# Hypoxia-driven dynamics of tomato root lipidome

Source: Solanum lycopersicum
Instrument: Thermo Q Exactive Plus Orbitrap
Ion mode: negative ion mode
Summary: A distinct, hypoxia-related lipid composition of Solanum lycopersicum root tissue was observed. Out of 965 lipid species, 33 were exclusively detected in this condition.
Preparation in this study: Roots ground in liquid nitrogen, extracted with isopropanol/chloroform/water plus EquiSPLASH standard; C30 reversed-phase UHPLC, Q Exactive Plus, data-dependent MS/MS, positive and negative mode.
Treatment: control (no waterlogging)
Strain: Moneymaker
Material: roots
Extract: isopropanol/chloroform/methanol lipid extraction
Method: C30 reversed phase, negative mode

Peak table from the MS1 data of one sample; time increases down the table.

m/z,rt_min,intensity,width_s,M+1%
767.4877,12.80,1.1e5,9,60
112.9977,12.80,6.0e4,6,-
760.5584,12.83,7.6e4,13,49
726.5509,12.85,2.1e5,11,59
741.4720,12.85,2.0e5,16,41
814.5609,12.85,1.6e5,12,62
715.4565,12.85,9.4e4,19,47
840.5458,12.87,3.1e5,11,53
129.0181,12.87,1.6e5,9,-
112.9802,12.87,1.2e5,13,-
762.5304,12.87,1.1e5,11,40
112.9808,12.87,9.5e4,17,-
657.4506,12.87,7.3e4,21,46
767.5319,12.88,3.5e5,11,50
112.9460,12.88,1.1e5,9,-
134.9206,12.88,6.4e4,15,-
173.9253,12.88,6.0e4,17,-
597.1892,12.88,5.8e4,12,-
146.9225,12.91,2.6e5,91,-
145.9301,12.91,1.3e5,23,-
158.9812,12.91,5.3e4,24,-
429.3584,12.91,5.3e4,11,-
766.5397,12.91,5.3e4,14,-
206.9722,12.93,6.0e4,17,-
160.9174,12.93,5.4e4,18,-
113.0230,12.95,1.8e5,10,-
643.1787,12.95,1.3e5,6,41
342.8552,12.95,5.6e4,13,-
212.9104,12.98,3.5e5,10,-
258.9008,12.98,3.1e5,8,-
952.2354,12.98,2.8e5,6,84
951.2345,12.98,2.8e5,8,-
200.8583,12.98,1.7e5,8,-
212.8491,12.98,9.5e4,9,-
135.8936,12.98,9.4e4,9,-
259.9006,12.98,8.5e4,7,-
209.8493,12.98,6.8e4,6,-
210.8483,12.98,5.9e4,8,-
313.0787,12.98,5.5e4,16,-
136.8904,13.00,2.6e5,9,-
838.4344,13.02,9.0e4,13,68
112.9977,13.02,7.2e4,11,-
384.2628,13.02,6.0e4,70,-
845.4280,13.03,3.5e5,10,47
842.4289,13.05,7.0e4,9,59
829.5667,13.07,3.5e5,18,29
340.2364,13.11,1.9e5,71,-
561.5231,13.11,1.1e5,8,44
738.4539,13.11,1.1e5,8,37
127.0388,13.11,8.9e4,57,-
577.4472,13.11,5.4e4,9,42
707.4868,13.13,1.5e5,10,40
887.4389,13.14,8.9e4,17,64
886.4390,13.14,5.6e4,17,-
831.5304,13.15,1.5e5,7,50
760.5578,13.15,1.3e5,11,42
852.5753,13.15,7.0e4,14,51
767.5309,13.21,1.2e5,9,42
112.9977,13.21,7.0e4,7,-
843.5296,13.21,5.8e4,9,43
598.5057,13.24,3.5e5,12,44
193.0344,13.24,5.9e4,11,-
666.4924,13.26,8.5e4,7,-
405.3376,13.29,2.6e5,12,27
113.0239,13.29,7.3e4,7,-
752.5357,13.29,6.1e4,9,-
756.5190,13.31,4.1e5,11,50
596.4898,13.31,2.4e5,13,41
710.4661,13.31,1.4e5,10,65
664.4774,13.31,1.2e5,10,41
771.5188,13.33,1.2e5,15,-
707.4875,13.37,1.9e5,14,43
947.4593,13.37,5.7e4,8,64
835.5590,13.42,1.5e5,11,59
800.5440,13.44,5.6e4,22,58
973.6107,13.47,5.5e5,9,53
859.5346,13.47,3.6e5,12,49
756.5634,13.47,1.6e5,9,47
776.5452,13.50,2.7e5,14,45
112.9977,13.50,6.9e4,24,-
798.5289,13.52,1.3e5,11,48
113.0230,13.55,2.3e5,30,-
680.4878,13.55,5.8e4,11,-
165.0183,13.55,5.2e4,37,-
112.9801,13.58,1.5e5,24,-
873.5499,13.58,9.6e4,15,49
207.1385,13.58,6.9e4,45,-
112.9791,13.58,6.9e4,38,-
158.9691,13.58,6.8e4,21,-
772.5137,13.60,5.1e5,13,44
683.4661,13.60,2.8e5,22,52
739.5408,13.60,2.4e5,11,-
781.5475,13.60,1.0e5,11,53
709.4816,13.60,6.5e4,25,48
840.4724,13.60,5.2e4,10,54
113.9249,13.63,4.7e5,19,-
786.5736,13.63,1.3e5,13,51
737.5466,13.63,5.7e4,15,-
793.5146,13.66,5.2e5,15,47
112.9448,13.66,1.6e5,19,-
644.1811,13.66,1.1e5,18,-
127.0388,13.66,9.1e4,10,-
407.1689,13.66,8.0e4,21,30
101.9227,13.66,7.5e4,24,-
115.8785,13.66,6.9e4,16,-
249.9781,13.66,6.8e4,42,-
161.8930,13.66,6.7e4,16,-
112.9896,13.66,6.5e4,35,-
158.9087,13.66,6.3e4,19,-
164.8945,13.66,5.9e4,23,-
770.5345,13.66,5.5e4,15,-
114.9327,13.68,3.4e5,23,-
784.5140,13.68,3.1e5,13,50
101.9323,13.68,3.1e5,26,8
764.5236,13.68,2.5e5,10,43
219.8782,13.68,1.9e5,45,-
597.1889,13.68,1.8e5,16,36
216.8792,13.68,1.6e5,45,-
112.9883,13.68,1.6e5,35,-
224.8799,13.68,1.2e5,45,-
303.8986,13.68,1.2e5,11,20
199.8504,13.68,1.2e5,16,-
218.8775,13.68,1.1e5,45,-
437.2058,13.68,1.0e5,23,28
551.1989,13.68,9.9e4,22,36
999.6264,13.68,8.9e4,10,-
156.8938,13.68,8.8e4,29,-
653.5115,13.68,8.7e4,15,-
259.9007,13.68,8.3e4,11,-
115.9236,13.68,7.8e4,24,-
180.9726,13.68,7.7e4,27,-
128.9273,13.68,6.5e4,26,-
115.9606,13.68,5.8e4,14,-
340.8596,13.68,5.7e4,21,-
583.1369,13.68,5.6e4,11,-
144.9587,13.68,5.1e4,24,-
133.9224,13.71,4.2e5,24,12
189.9204,13.71,4.1e5,24,-
142.9279,13.71,3.1e5,24,-
121.0282,13.71,2.5e5,77,9
130.9278,13.71,1.9e5,23,-
162.8924,13.71,1.4e5,28,-
131.9144,13.71,1.4e5,23,-
173.9253,13.71,1.4e5,27,-
216.8533,13.71,1.4e5,30,-
160.8916,13.71,1.3e5,20,-
134.9206,13.71,1.1e5,24,-
160.9174,13.71,1.1e5,20,-
160.9345,13.71,9.2e4,16,-
731.4877,13.71,8.5e4,15,44
188.8870,13.71,8.2e4,44,-
101.9400,13.71,7.5e4,24,-
184.8890,13.71,6.5e4,47,-
333.8561,13.71,6.4e4,18,-
228.9055,13.71,5.5e4,20,-
206.8827,13.71,5.2e4,26,-
258.9008,13.74,4.6e5,16,-
145.9301,13.74,2.5e5,24,-
200.8583,13.74,2.3e5,16,-
220.8771,13.74,2.0e5,44,-
643.1787,13.74,2.0e5,18,-
226.9781,13.74,1.9e5,20,-
112.9805,13.74,1.6e5,29,-
112.9463,13.74,1.3e5,16,-
190.8876,13.74,1.2e5,48,-
221.8784,13.74,1.2e5,40,-
342.8551,13.74,1.2e5,20,-
159.8929,13.74,1.0e5,26,-
341.8575,13.74,9.5e4,22,-
206.9722,13.74,8.3e4,25,-
336.8558,13.74,8.0e4,16,-
213.9103,13.74,7.5e4,20,-
115.9151,13.74,7.5e4,26,-
159.0407,13.74,6.4e4,15,-
111.0074,13.74,6.0e4,28,-
773.5352,13.74,6.0e4,17,-
201.8584,13.74,5.8e4,18,-
330.8571,13.74,5.7e4,11,-
158.9109,13.74,5.5e4,16,-
115.8799,13.74,5.2e4,16,-
112.9810,13.77,1.3e5,14,-
819.5306,13.77,7.9e4,9,43
115.9160,13.77,6.1e4,7,-
335.8562,13.77,5.7e4,18,-
762.5277,13.77,5.4e4,15,-
193.0863,13.77,5.1e4,37,-
146.9224,13.82,2.7e5,88,-
764.5456,13.82,2.7e5,11,48
248.9605,13.82,6.5e4,6,-
145.0495,13.87,5.0e5,118,-
117.0180,13.87,4.6e5,4,-
112.9977,13.87,1.0e5,18,-
792.5327,13.91,6.2e4,14,-
951.4902,13.92,1.1e5,14,-
836.5803,13.92,5.6e4,10,58
756.5189,13.93,2.0e5,14,43
742.5101,13.93,5.7e4,3,-
870.5490,13.94,6.1e4,16,-
111.0074,13.94,5.5e4,49,-
774.5741,13.94,5.5e4,13,-
952.4914,13.94,5.4e4,16,54
113.0231,13.97,1.2e5,4,-
803.2986,13.97,6.2e4,6,49
112.9977,13.98,5.4e4,2,-
742.5449,13.99,9.3e4,14,52
770.5358,14.04,5.9e4,12,37
688.4923,14.07,4.6e5,10,37
767.5318,14.07,2.1e5,8,44
891.5453,14.07,1.4e5,6,50
106.8476,14.09,1.0e5,9,-
106.9591,14.09,5.8e4,7,-
797.5427,14.11,2.4e5,9,62
112.9800,14.13,9.4e4,10,-
717.4718,14.16,2.8e5,22,-
113.0230,14.16,1.9e5,9,-
743.4875,14.16,1.5e5,12,50
790.5610,14.18,2.9e5,13,49
715.5118,14.18,2.5e5,11,29
673.4726,14.19,2.4e5,24,-
397.3687,14.19,2.4e5,13,32
565.5099,14.19,1.6e5,13,41
113.9875,14.21,3.5e5,5,-
529.5313,14.22,2.0e5,11,40
592.5288,14.24,1.1e5,14,42
112.9977,14.24,7.1e4,16,-
642.5204,14.25,1.9e5,13,-
600.5212,14.25,1.7e5,12,46
112.9802,14.25,1.4e5,18,-
112.9874,14.25,1.1e5,16,-
668.5088,14.28,6.5e4,12,45
688.5132,14.28,6.1e4,8,-
687.5221,14.28,5.4e4,17,-
193.0863,14.28,5.3e4,17,-
987.6264,14.30,3.3e5,13,66
112.9806,14.30,1.3e5,14,-
718.4753,14.30,1.2e5,24,-
812.5451,14.30,9.4e4,14,49
113.9876,14.33,4.7e5,14,-
117.9350,14.33,4.5e5,34,-
101.9323,14.33,2.2e5,13,-
142.9278,14.33,1.8e5,16,-
786.5738,14.33,1.6e5,10,54
112.9883,14.33,1.5e5,26,-
697.4818,14.33,1.4e5,13,47
112.9453,14.33,1.3e5,16,-
580.4949,14.33,1.2e5,10,-
695.4663,14.33,1.1e5,21,47
127.0388,14.33,9.4e4,115,-
112.9895,14.33,6.6e4,25,-
669.4505,14.33,6.2e4,21,-
160.9173,14.33,6.0e4,15,-
158.9676,14.33,5.5e4,29,-
145.9225,14.36,4.1e5,20,7
212.9104,14.36,3.4e5,12,-
113.9249,14.36,3.1e5,23,-
160.9728,14.36,2.4e5,34,-
231.9314,14.36,2.2e5,24,-
113.0234,14.36,1.5e5,11,-
258.9009,14.36,1.3e5,9,-
216.8792,14.36,1.3e5,26,-
226.9781,14.36,1.2e5,11,-
861.5502,14.36,1.2e5,17,63
597.1888,14.36,1.1e5,9,33
130.9278,14.36,1.0e5,26,-
160.9783,14.36,9.7e4,12,-
162.8925,14.36,9.7e4,23,-
342.8551,14.36,9.2e4,8,-
551.1986,14.36,8.3e4,9,-
341.8573,14.36,7.9e4,10,-
173.9253,14.36,7.8e4,13,-
437.2058,14.36,7.1e4,12,30
134.9206,14.36,7.0e4,22,-
118.9352,14.36,7.0e4,13,-
200.8582,14.36,6.9e4,9,-
180.9726,14.36,6.4e4,12,-
158.9813,14.36,5.5e4,11,-
189.9204,14.38,2.2e5,21,-
807.5302,14.38,1.5e5,13,37
742.5396,14.38,1.5e5,11,56
122.0234,14.38,1.4e5,85,-
145.9301,14.38,1.3e5,16,-
643.1789,14.38,9.3e4,8,59
131.9144,14.38,8.3e4,18,-
160.8917,14.38,6.4e4,12,-
666.4931,14.38,6.1e4,9,-
676.4931,14.38,5.7e4,14,-
712.4831,14.38,5.6e4,7,56
102.9305,14.38,5.6e4,15,-
112.9976,14.41,7.1e4,11,-
662.5006,14.41,5.4e4,9,38
796.5982,14.43,8.8e4,12,-
598.5054,14.47,1.3e5,9,36
455.3744,14.47,9.4e4,12,23
221.8784,14.50,8.0e4,24,-
220.8771,14.52,1.5e5,24,-
863.4377,14.52,1.4e5,18,-
136.8905,14.52,6.0e4,22,-
715.5774,14.55,9.9e4,15,-
224.8799,14.55,8.9e4,26,-
862.4393,14.55,8.0e4,15,-
845.5462,14.55,6.5e4,6,46
781.5728,14.55,6.3e4,8,62
134.8934,14.56,1.9e5,23,-
864.4398,14.56,8.7e4,14,34
714.5931,14.56,7.2e4,9,63
854.5924,14.57,1.7e5,13,55
219.8782,14.57,1.3e5,26,-
116.9198,14.59,3.6e5,4,-
222.8778,14.59,2.0e5,26,-
178.6283,14.59,6.8e4,12,-
715.1275,14.60,1.1e5,6,71
782.4962,14.60,6.3e4,15,42
184.8890,14.60,6.2e4,12,-
814.4341,14.61,2.0e5,12,53
713.9078,14.61,5.5e4,5,-
113.0231,14.63,1.3e5,5,-
218.8774,14.63,9.0e4,26,-
112.9977,14.63,8.5e4,6,-
165.0399,14.63,7.0e4,9,-
778.5611,14.69,8.6e4,6,43
112.9809,14.72,8.9e4,7,-
816.4964,14.72,5.5e4,11,49
112.9977,14.74,6.8e4,9,-
773.5344,14.76,2.3e5,12,44
965.5061,14.78,6.3e4,11,-
702.5083,14.79,7.7e4,13,37
837.5743,14.80,5.8e4,9,-
112.9801,14.84,1.1e5,17,-
781.5471,14.84,7.2e4,9,43
248.9604,14.84,5.8e4,25,-
800.5453,14.86,3.0e5,14,49
112.9976,14.88,7.1e4,12,-
854.5922,14.90,6.4e4,12,-
987.6264,14.92,2.1e5,9,57
811.5583,14.92,1.1e5,10,47
849.5500,14.94,4.1e5,9,50
112.9444,14.94,1.1e5,8,-
804.5765,14.97,9.3e4,12,43
113.0231,14.99,2.1e5,16,-
708.5460,15.04,2.0e5,12,-
443.3532,15.04,7.7e4,9,29
158.9672,15.04,6.3e4,23,-
837.5739,15.07,1.9e5,9,54
129.0181,15.07,1.9e5,195,-
112.9800,15.07,1.7e5,15,-
685.4817,15.09,5.5e5,25,43
342.8551,15.09,1.4e5,20,-
812.5453,15.09,7.5e4,10,36
682.5245,15.09,6.8e4,8,38
614.5370,15.09,6.5e4,12,38
799.5580,15.09,6.5e4,11,-
164.8945,15.09,6.2e4,19,-
115.9151,15.09,6.2e4,32,-
261.9142,15.09,5.2e4,21,-
113.0235,15.12,2.5e5,6,-
112.9804,15.12,1.8e5,28,-
160.8917,15.12,9.5e4,47,-
731.4876,15.12,8.1e4,24,-
407.1690,15.12,8.1e4,16,-
180.9726,15.12,6.8e4,23,-
226.9782,15.15,1.8e5,14,-
341.8574,15.15,1.0e5,20,-
303.8986,15.15,9.0e4,11,28
160.9345,15.15,6.5e4,11,-
192.8897,15.15,5.7e4,24,-
113.9249,15.18,4.3e5,20,-
258.9008,15.18,3.2e5,15,-
117.9178,15.18,3.0e5,40,-
200.8583,15.18,1.8e5,16,-
112.9454,15.18,1.6e5,38,-
551.1990,15.18,1.3e5,13,32
437.2059,15.18,1.2e5,15,26
158.9691,15.18,8.9e4,10,-
199.8504,15.18,7.5e4,13,25
259.9008,15.18,7.3e4,10,-
158.9679,15.18,7.2e4,21,-
206.8827,15.18,6.8e4,15,-
336.8558,15.18,6.6e4,15,-
583.1362,15.18,6.5e4,11,-
975.6265,15.18,6.4e4,10,-
643.1787,15.20,2.0e5,16,58
597.1889,15.20,1.9e5,19,45
130.9278,15.20,1.7e5,25,-
695.4659,15.20,7.0e4,29,-
159.0387,15.20,5.8e4,28,-
115.9159,15.20,5.7e4,19,-
115.9606,15.20,5.5e4,11,-
726.4987,15.23,5.5e4,10,58
612.5212,15.26,1.0e5,10,29
134.8934,15.28,2.8e5,26,-
812.5810,15.28,9.4e4,14,41
451.4158,15.31,2.8e5,9,29
877.4536,15.31,1.1e5,14,64
828.4492,15.31,7.8e4,9,45
728.4561,15.31,7.5e4,13,-
876.4551,15.31,5.4e4,14,-
778.5606,15.36,1.6e5,13,58
773.5340,15.38,1.8e5,13,41
567.3822,15.39,2.8e5,11,36
770.5339,15.39,7.4e4,11,52
